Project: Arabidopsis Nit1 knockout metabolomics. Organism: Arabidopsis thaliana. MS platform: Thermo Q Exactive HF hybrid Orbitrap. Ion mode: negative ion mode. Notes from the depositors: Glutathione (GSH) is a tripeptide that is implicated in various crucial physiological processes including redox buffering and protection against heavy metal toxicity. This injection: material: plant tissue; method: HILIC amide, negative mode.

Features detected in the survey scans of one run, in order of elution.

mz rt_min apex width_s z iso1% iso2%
253.0388 4.17 3.4e5 5 - - -
357.1194 4.17 3.3e5 7 1 17 -
89.0231 4.18 1.9e6 7 - - -
323.0176 4.20 9.4e5 7 - - -
140.9852 4.20 9.2e5 6 - - -
345.1192 4.20 8.4e5 7 1 19 -
169.0134 4.20 5.9e5 9 - - -
269.0305 4.20 3.7e5 13 - - -
293.0346 4.20 3.5e5 5 - - -
325.0146 4.20 3.3e5 5 - - -
263.0594 4.20 2.7e5 2 - - -
243.0509 4.20 2.4e6 11 1 15 -
151.0027 4.20 8.6e5 10 - - -
227.0193 4.20 7.2e5 11 - - -
127.0025 4.20 5.4e5 2 - - -
189.0762 4.20 5.3e5 5 - - -
100.0028 4.22 3.5e6 4 - - -
61.9958 4.22 2.8e5 13 - - -
101.0232 4.23 2.0e6 3 - - -
73.0281 4.23 1.1e6 3 - - -
136.8620 4.23 5.0e5 28 - - -
155.0089 4.23 4.0e5 6 - - -
122.9746 4.24 2.3e6 9 - - -
281.0515 4.24 5.9e5 15 - - -
297.0981 4.24 4.1e5 3 - - -
141.0183 4.24 3.3e5 7 - - -
469.0811 4.24 3.1e5 5 - - -
135.0287 4.24 2.9e5 6 - - -
385.0517 4.24 2.8e5 3 - - -
281.0700 4.24 2.5e5 4 - - -
418.1356 4.25 3.3e6 6 1 23 -
292.0312 4.25 3.2e6 16 - - -
223.0456 4.25 2.6e6 6 1 11 -
115.0024 4.25 2.5e6 7 - - -
101.0232 4.25 2.4e6 8 - - -
183.9992 4.25 2.2e6 6 - - -
228.0510 4.25 2.1e6 6 1 17 -
100.0108 4.25 2.1e6 9 1 15 6
391.0328 4.25 2.1e6 7 1 14 -
177.0396 4.25 2.0e6 6 1 5 -
339.0933 4.25 1.8e6 21 - - -
132.8667 4.25 1.8e6 7 - - -
124.9869 4.25 1.7e6 9 - - -
87.0074 4.25 1.6e6 8 - - -
361.1507 4.25 1.4e6 6 1 22 -
287.0045 4.25 1.4e6 8 - - -
275.0411 4.25 1.3e6 8 - - -
220.0177 4.25 1.3e6 11 - - -
112.0109 4.25 1.3e6 11 - - -
134.8639 4.25 1.2e6 26 - - -
100.9324 4.25 1.1e6 17 - - -
385.1506 4.25 1.0e6 6 - - -
309.0465 4.25 7.8e5 11 1 18 -
63.5035 4.25 7.6e5 10 - - -
86.7561 4.25 7.6e5 8 - - -
182.9693 4.25 5.5e5 11 - - -
289.0566 4.25 5.5e5 6 - - -
140.0091 4.25 5.4e5 3 - - -
377.0533 4.25 5.4e5 3 - - -
238.0284 4.25 5.4e5 11 - - -
400.9447 4.25 5.2e5 2 - - -
131.0224 4.25 4.7e5 8 - - -
581.1882 4.25 4.7e5 5 - - -
63.5045 4.25 4.2e5 10 - - -
213.0166 4.25 4.2e5 3 - - -
189.0034 4.25 3.9e5 3 - - -
309.1016 4.25 3.8e5 5 - - -
86.7578 4.25 3.7e5 9 - - -
133.0131 4.25 3.4e5 2 - - -
553.1776 4.25 3.4e5 2 - - -
130.9974 4.25 3.4e5 9 - - -
96.9918 4.25 3.3e5 4 - - -
289.0202 4.25 3.2e5 11 - - -
305.0128 4.25 3.2e5 2 - - -
166.9952 4.25 3.2e5 3 - - -
315.0031 4.25 2.9e5 2 - - -
157.0133 4.25 2.8e5 2 - - -
215.0192 4.25 2.7e5 3 - - -
255.0127 4.25 2.6e5 7 - - -
256.9705 4.25 2.6e5 5 - - -
351.0570 4.25 5.4e5 5 - - -
68.9968 4.25 4.3e5 4 - - -
245.0067 4.26 3.8e5 3 - - -
83.0125 4.27 4.1e6 3 - - -
147.0289 4.27 3.0e6 9 - - -
73.0282 4.27 1.7e6 7 - - -
159.0289 4.27 1.5e6 7 - - -
127.0025 4.27 8.2e5 9 - - -
88.9867 4.27 5.7e5 10 - - -
390.0366 4.27 5.1e5 6 - - -
373.0222 4.27 5.0e5 5 - - -
67.0176 4.27 4.5e5 12 - - -
305.1144 4.27 4.0e5 3 - - -
185.0084 4.27 3.9e5 6 - - -
313.0237 4.27 3.3e5 5 - - -
60.9918 4.27 3.1e5 6 - - -
221.0186 4.27 3.0e5 9 - - -
321.1000 4.27 2.9e5 4 - - -
447.9588 4.27 2.5e5 6 - - -
256.0196 4.28 1.4e6 12 - - -
384.0504 4.28 9.3e5 7 - - -
68.9968 4.28 6.2e5 3 - - -
254.0910 4.28 2.8e5 3 - - -
347.1401 4.28 2.9e5 5 - - -
80.9154 4.29 1.6e6 2 - - -
277.0200 4.29 2.8e5 3 - - -
303.0359 4.29 2.6e5 8 - - -
78.9175 4.30 2.3e6 2 - - -
170.9927 4.30 2.6e5 7 - - -
173.0812 4.30 2.6e5 3 - - -
346.9050 4.30 2.5e5 9 - - -
837.4837 4.30 4.0e5 4 1 56 -
83.0125 4.31 4.0e6 5 - - -
259.1188 4.31 1.2e6 4 - - -
173.0008 4.31 8.9e5 4 - - -
367.0408 4.31 7.6e5 8 - - -
120.9953 4.31 6.5e5 5 - - -
142.9922 4.31 4.2e5 7 - - -
353.1091 4.31 3.1e5 13 - - -
193.0233 4.31 2.5e5 5 - - -
815.5002 4.32 2.2e6 3 1 58 30
115.0025 4.32 1.6e6 6 - - -
172.9998 4.32 1.2e6 6 - - -
180.8122 4.32 6.4e5 6 - - -
142.9909 4.32 6.3e5 10 - - -
176.8165 4.32 6.2e5 7 - - -
143.0281 4.32 5.3e5 9 - - -
68.2356 4.32 5.2e5 3 - - -
273.0257 4.32 3.1e5 4 - - -
317.1144 4.32 2.9e5 4 - - -
68.2367 4.32 2.6e5 4 - - -
91.0024 4.32 2.1e6 25 - - -
72.9918 4.32 1.8e6 4 - - -
248.0234 4.32 3.8e5 6 - - -
100.0028 4.33 2.5e6 7 - - -
377.1011 4.33 1.0e6 5 - - -
290.9544 4.33 7.7e5 3 - - -
99.0099 4.33 6.3e5 3 - - -
335.0623 4.33 5.6e5 3 - - -
67.7361 4.33 5.4e5 3 - - -
163.0239 4.33 5.1e5 16 - - -
220.7666 4.33 5.1e5 4 - - -
404.1200 4.33 4.4e5 4 - - -
154.9976 4.33 3.2e5 5 - - -
67.7373 4.33 3.1e5 4 - - -
99.0439 4.33 3.0e5 4 - - -
143.0339 4.34 1.0e6 5 - - -
222.7644 4.34 9.1e5 4 - - -
288.9566 4.34 8.5e5 3 - - -
224.7625 4.34 7.3e5 4 - - -
423.0489 4.34 7.1e5 3 - - -
421.0503 4.34 7.0e5 3 - - -
399.0570 4.34 5.2e5 6 - - -
261.0618 4.34 3.2e5 2 - - -
252.9353 4.34 3.1e5 4 - - -
254.9334 4.34 3.0e5 4 - - -
379.0981 4.34 3.0e5 2 - - -
399.0934 4.34 2.6e5 5 - - -
178.8145 4.35 1.0e6 7 - - -
133.0495 4.36 1.1e6 16 - - -
135.0440 4.36 9.0e5 5 - - -
119.0489 4.36 5.5e5 5 - - -
163.0392 4.36 3.0e5 6 - - -
547.1465 4.37 4.3e5 6 - - -
165.0185 4.37 3.1e5 3 - - -
134.0461 4.37 1.6e6 2 - - -
417.1406 4.37 1.5e6 6 - - -
325.0778 4.37 7.7e5 19 - - -
345.1192 4.38 1.5e6 5 1 19 -
295.1034 4.38 5.0e5 6 - - -
161.0082 4.38 4.9e5 13 - - -
297.0352 4.38 2.5e5 17 - - -
117.0182 4.39 2.0e6 4 - - -
72.9918 4.41 1.3e6 1 - - -
101.0232 4.43 1.2e6 4 - - -
136.8620 4.43 5.8e5 21 - - -
245.0068 4.43 5.4e5 15 - - -
385.1144 4.43 4.7e5 10 - - -
444.1371 4.43 4.4e5 4 - - -
272.0262 4.43 3.6e5 16 - - -
100.0028 4.43 2.5e6 3 - - -
132.8667 4.43 1.8e6 5 - - -
72.9918 4.43 1.8e6 3 - - -
134.8639 4.43 1.1e6 21 - - -
89.0231 4.43 1.1e6 2 - - -
209.0662 4.43 7.9e5 7 - - -
309.1193 4.43 4.5e5 6 - - -
353.0366 4.43 4.5e5 7 - - -
567.2090 4.43 3.1e5 9 1 45 -
134.8935 4.43 2.6e5 4 - - -
163.0603 4.44 3.6e5 16 - - -
149.0445 4.44 2.7e5 12 - - -
521.2032 4.45 8.4e5 6 - - -
72.9919 4.46 1.5e6 4 - - -
71.0125 4.48 2.2e6 2 - - -
112.9868 4.49 4.1e6 5 - - -
100.0028 4.49 2.0e6 8 - - -
89.0231 4.49 1.2e6 7 - - -
309.0829 4.49 8.1e5 6 1 16 -
101.0232 4.49 7.8e5 9 - - -
